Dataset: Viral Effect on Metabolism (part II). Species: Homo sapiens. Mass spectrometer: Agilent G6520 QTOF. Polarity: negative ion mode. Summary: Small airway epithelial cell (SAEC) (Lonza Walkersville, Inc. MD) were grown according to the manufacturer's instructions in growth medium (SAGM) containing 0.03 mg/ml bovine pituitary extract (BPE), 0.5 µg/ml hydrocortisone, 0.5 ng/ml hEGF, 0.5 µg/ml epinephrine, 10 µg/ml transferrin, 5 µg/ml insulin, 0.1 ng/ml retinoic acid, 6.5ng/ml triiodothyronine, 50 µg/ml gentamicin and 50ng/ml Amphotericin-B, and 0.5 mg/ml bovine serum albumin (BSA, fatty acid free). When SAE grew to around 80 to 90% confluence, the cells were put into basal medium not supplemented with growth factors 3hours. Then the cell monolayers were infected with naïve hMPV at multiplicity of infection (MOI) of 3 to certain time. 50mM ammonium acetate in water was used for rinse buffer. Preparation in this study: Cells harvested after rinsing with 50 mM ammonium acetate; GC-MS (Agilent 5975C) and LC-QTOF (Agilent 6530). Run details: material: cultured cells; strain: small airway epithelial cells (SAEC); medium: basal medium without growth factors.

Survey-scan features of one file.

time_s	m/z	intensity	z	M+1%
236	415.261	9.8e2	-	-
236	611.260	9.5e2	-	-
237	311.158	2.4e3	1	26
237	398.121	1.9e3	-	-
237	851.403	1.7e3	1	48
237	823.288	1.3e3	-	-
237	262.074	1.3e3	-	-
237	149.044	1.3e3	-	-
238	107.035	1.1e3	-	-
238	361.007	1.0e3	-	-
239	483.272	2.5e3	1	36
239	516.147	2.3e3	1	32
239	401.057	2.1e3	-	-
239	447.133	9.6e2	-	-
240	344.145	2.1e3	-	-
240	620.237	1.9e3	1	35
240	212.073	1.7e3	-	-
240	1015.984	1.5e3	-	-
240	410.187	1.1e3	-	-
241	315.253	2.3e3	1	22
241	620.240	1.7e3	1	39
241	274.056	1.2e3	-	-
241	181.066	1.1e3	-	-
241	195.046	9.4e2	-	-
242	225.186	2.4e3	-	-
242	255.377	1.1e3	-	-
243	253.020	2.2e3	-	-
243	272.109	1.5e3	-	-
243	508.273	1.4e3	-	-
243	248.053	1.3e3	-	-
243	316.110	9.6e2	-	-
245	351.100	9.5e2	-	-
245	431.311	9.2e2	-	-
246	212.066	1.8e3	-	-
246	270.217	1.7e3	-	-
246	248.046	1.4e3	-	-
246	330.077	1.3e3	-	-
246	423.107	1.1e3	-	-
247	346.129	2.2e3	-	-
247	345.093	1.4e3	-	-
247	181.061	1.1e3	-	-
248	172.038	1.2e3	-	-
249	394.192	1.3e3	-	-
250	213.186	2.6e3	-	-
250	532.124	9.2e2	-	-
251	355.153	1.4e3	-	-
251	258.155	1.3e3	-	-
252	220.064	1.7e3	-	-
252	275.104	1.7e3	-	-
252	273.105	1.3e3	-	-
252	125.011	1.1e3	-	-
252	330.080	1.1e3	-	-
252	143.033	9.9e2	-	-
252	237.089	9.6e2	-	-
252	420.135	9.5e2	-	-
253	293.177	1.5e3	-	-
253	441.333	9.4e2	-	-
254	285.046	2.8e3	-	-
254	174.039	1.7e3	-	-
254	295.227	1.7e3	-	-
254	325.018	1.3e3	-	-
254	222.036	1.1e3	-	-
254	439.318	1.0e3	-	-
254	255.376	1.0e3	-	-
254	540.147	9.7e2	-	-
255	70.067	2.3e3	-	-
255	152.037	1.7e3	-	-
255	358.150	1.1e3	-	-
255	347.010	9.8e2	-	-
255	388.125	9.4e2	-	-
256	290.037	1.9e3	-	-
256	293.181	1.6e3	-	-
256	132.999	1.2e3	-	-
256	388.119	1.1e3	-	-
256	562.169	1.1e3	-	-
257	397.151	9.5e2	-	-
258	330.143	2.7e3	-	-
258	194.056	1.3e3	-	-
258	330.075	9.3e2	-	-
259	472.189	2.8e3	1	29
259	380.980	1.0e3	-	-
260	295.126	2.3e3	-	-
260	272.109	1.9e3	-	-
260	427.321	1.7e3	-	-
260	197.153	9.9e2	-	-
260	423.036	9.5e2	-	-
261	202.054	2.0e3	-	-
261	250.021	1.7e3	-	-
261	174.045	1.6e3	-	-
262	461.196	2.1e3	-	-
262	586.253	1.5e3	-	-
262	635.203	1.2e3	-	-
262	183.013	1.0e3	-	-
262	413.116	1.0e3	-	-
263	561.165	2.6e3	-	-
263	823.290	2.5e3	-	-
263	518.131	2.3e3	-	-
263	217.025	1.6e3	-	-
263	286.100	1.5e3	-	-
263	230.989	1.3e3	-	-
